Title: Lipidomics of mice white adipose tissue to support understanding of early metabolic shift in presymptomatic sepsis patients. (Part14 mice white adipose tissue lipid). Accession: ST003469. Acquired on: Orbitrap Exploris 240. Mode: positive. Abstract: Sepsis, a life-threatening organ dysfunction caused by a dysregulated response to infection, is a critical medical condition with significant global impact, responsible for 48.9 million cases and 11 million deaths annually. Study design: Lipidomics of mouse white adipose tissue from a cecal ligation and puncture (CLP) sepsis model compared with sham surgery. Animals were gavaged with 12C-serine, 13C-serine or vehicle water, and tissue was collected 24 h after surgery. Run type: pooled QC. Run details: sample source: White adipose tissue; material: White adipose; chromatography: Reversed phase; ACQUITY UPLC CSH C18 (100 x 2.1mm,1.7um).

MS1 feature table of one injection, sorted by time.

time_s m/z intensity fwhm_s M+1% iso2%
207 415.037 1.6e6 4 34 18
207 225.043 8.3e5 5 - -
207 562.387 6.7e5 4 38 -
208 651.102 7.1e6 4 58 48
208 672.219 6.4e6 4 64 45
208 523.096 4.0e6 4 50 42
208 579.105 2.4e6 3 46 28
208 563.074 2.1e6 4 52 42
208 640.231 1.3e6 4 - -
208 657.191 1.2e6 3 - -
208 475.004 1.1e6 4 47 35
208 203.086 1.0e6 5 - -
208 641.232 8.8e5 3 54 -
208 697.098 7.1e5 8 50 -
208 644.189 6.2e5 3 54 66
209 686.234 2.9e6 5 66 46
209 674.286 7.1e5 6 - -
209 207.174 1.5e6 3 14 -
209 689.162 1.1e6 5 69 32
211 671.135 1.2e6 4 62 44
211 653.127 9.5e5 3 62 55
211 746.203 1.9e6 3 64 47
211 512.467 7.6e5 5 38 -
212 690.140 6.3e6 4 61 48
212 379.321 1.5e6 3 27 -
212 718.170 1.5e6 3 62 49
212 695.096 7.5e5 3 64 -
212 732.187 7.2e5 3 65 55
212 224.128 7.1e5 31 - -
213 211.206 1.5e6 4 - -
213 896.221 7.9e5 5 - -
213 897.221 7.7e5 5 74 -
213 840.159 7.4e5 5 - -
213 403.318 7.1e5 3 - -
213 546.407 2.8e6 3 38 -
213 368.425 1.7e6 5 26 -
213 473.318 1.7e6 3 31 -
213 841.160 7.7e5 5 70 -
213 398.363 6.3e5 3 - -
214 672.242 6.9e5 4 66 -
214 503.107 5.1e6 4 - -
214 559.074 4.8e6 3 48 42
214 300.061 3.4e6 4 - -
214 225.043 2.6e6 3 - -
214 539.091 1.8e6 3 - -
214 203.086 1.5e6 4 - -
214 539.102 1.3e6 3 - -
214 505.086 1.2e6 7 47 -
214 584.452 1.1e6 4 - -
214 227.022 1.0e6 5 - -
214 225.061 9.1e5 4 - -
214 248.059 8.9e5 3 - -
214 341.108 5.8e5 5 - -
215 580.192 6.9e6 4 53 35
215 202.078 6.8e6 4 14 -
215 297.082 6.6e6 5 - -
215 281.053 3.5e6 4 19 14
215 504.108 2.9e6 3 42 -
215 564.160 2.2e6 3 44 -
215 631.195 2.0e6 12 40 -
215 301.058 1.7e6 5 26 -
215 552.160 1.5e6 4 44 -
215 298.082 1.5e6 5 - -
215 543.100 1.4e6 3 50 38
215 224.063 1.3e6 4 - -
215 786.507 7.5e5 6 62 -
215 283.030 7.4e5 4 - -
215 229.001 7.4e5 3 - -
215 489.055 6.2e5 4 - -
216 489.392 1.6e6 3 20 -
216 852.231 1.3e6 4 61 68
216 688.198 1.3e6 3 52 43
216 449.399 1.2e6 3 - -
216 838.178 8.8e5 7 - -
216 839.179 8.7e5 4 - -
216 540.498 6.7e5 4 - -
217 478.178 7.7e6 4 41 24
217 355.070 6.9e6 5 31 19
217 499.107 9.5e5 4 - -
217 483.133 6.2e5 4 49 -
218 723.588 6.6e6 4 44 13
218 362.298 3.4e6 4 48 -
218 688.161 3.3e6 5 60 45
218 312.326 1.0e6 3 21 -
219 484.436 1.2e6 5 33 -
220 562.402 1.0e6 4 34 -
221 504.360 5.3e6 3 33 -
221 518.376 2.9e6 3 - -
221 481.284 1.5e6 3 31 -
222 762.180 2.2e6 5 - -
224 747.260 5.4e6 7 - -
224 735.242 3.3e6 7 - -
224 519.139 7.5e6 5 42 -
224 651.146 6.6e6 5 53 60
224 224.063 6.4e6 5 - -
224 360.028 6.3e6 5 - -
224 248.059 4.2e6 5 - -
224 227.448 4.1e6 5 - -
224 762.274 3.9e6 6 - -
224 717.228 3.9e6 6 - -
224 746.223 3.2e6 6 - -
224 449.115 2.7e6 7 - -
225 743.239 7.7e6 5 - -
225 281.051 5.8e6 6 - -
225 227.022 5.6e6 4 - -
225 268.978 5.3e6 5 - -
225 225.061 3.6e6 7 - -
226 729.225 5.0e6 6 - -
226 465.129 4.4e6 6 - -
227 761.275 7.1e6 8 - -
228 633.151 4.1e6 3 61 -
228 762.179 3.8e6 3 - -
228 649.123 2.6e6 3 - -
228 650.125 2.1e6 3 - -
228 538.145 1.7e6 5 54 -
228 503.107 1.2e6 3 - -
229 670.241 2.9e6 6 52 -
230 572.422 2.2e6 5 - -
230 852.232 9.2e5 5 - -
231 381.336 6.4e6 4 32 -
231 716.229 4.3e6 10 - -
231 426.394 3.2e6 3 30 -
231 454.426 2.5e6 4 38 -
231 403.318 2.3e6 5 29 -
231 398.363 1.3e6 3 - -
231 499.334 1.0e6 4 - -
231 853.232 8.9e5 4 - -
231 354.409 1.8e6 5 26 -
231 238.099 1.3e6 55 - -
231 419.292 6.1e5 3 - -
232 612.165 1.4e6 5 60 34
233 669.155 3.2e6 3 66 39
233 709.145 1.8e6 3 55 47
233 748.239 8.3e5 3 - -
233 492.193 7.2e5 5 50 -
233 840.159 5.8e5 4 76 78
235 338.342 2.6e6 4 27 -
235 211.206 1.6e6 5 22 -
236 340.394 3.6e6 5 20 -
237 716.193 3.2e6 3 62 49
237 582.170 9.2e5 3 44 -
237 744.224 3.9e6 4 62 55
238 410.318 4.9e6 4 26 6
238 409.310 1.1e6 5 - -
238 543.402 5.9e5 4 37 -
239 432.300 2.1e6 5 33 -
239 738.507 6.6e5 5 39 -
239 448.274 5.8e5 5 - -
240 612.165 1.2e6 6 - -
241 613.165 8.0e5 7 - -
241 593.158 3.9e6 5 57 -
241 780.190 2.6e6 3 67 61
241 836.254 1.7e6 4 81 55
241 808.222 7.8e5 4 68 65
241 764.522 6.5e5 5 46 -
242 257.211 2.1e6 4 17 -
242 505.387 2.0e6 4 32 -
242 507.402 1.4e6 4 33 -
242 528.462 9.6e5 3 24 -
242 383.352 7.3e5 5 27 -
242 711.203 7.2e5 4 55 -
242 730.209 7.2e5 4 - -
242 556.494 7.1e5 4 52 -
242 731.208 6.2e5 5 - -
243 709.148 5.5e6 5 61 51
243 746.238 5.1e6 4 72 52
243 725.120 2.4e6 5 61 54
243 586.439 1.7e6 5 38 -
243 764.181 1.4e6 8 42 27
243 513.349 1.2e6 4 28 -
243 850.179 1.2e6 4 72 69
243 805.120 1.1e6 4 - -
243 840.158 1.1e6 3 78 73
243 597.114 1.1e6 3 51 34
243 221.190 9.7e5 4 24 -
243 806.121 9.6e5 4 77 42
243 896.219 7.3e5 4 - -
243 579.104 7.1e5 5 56 36
243 897.220 6.8e5 4 89 46
243 868.189 6.5e5 4 55 73
243 878.210 5.7e5 5 89 65
243 864.194 5.7e5 4 80 72
243 459.383 9.4e5 5 38 -
243 203.179 6.8e5 4 - -
244 532.473 4.3e6 5 35 9
244 538.181 3.7e6 5 51 33
244 504.441 2.6e6 5 38 -
244 211.206 2.3e6 5 17 -
244 518.457 1.3e6 5 40 -
244 398.399 6.5e5 4 - -
245 852.230 6.6e6 5 80 73
245 476.410 2.4e6 5 37 -
245 481.365 1.5e6 6 41 -
245 908.293 1.1e6 5 78 62
245 664.286 9.9e5 3 56 34
245 880.262 7.8e5 4 66 65
245 219.174 6.4e5 3 - -
246 255.195 6.7e6 4 16 -
246 237.185 5.3e6 4 17 -
246 419.316 1.1e6 10 30 -
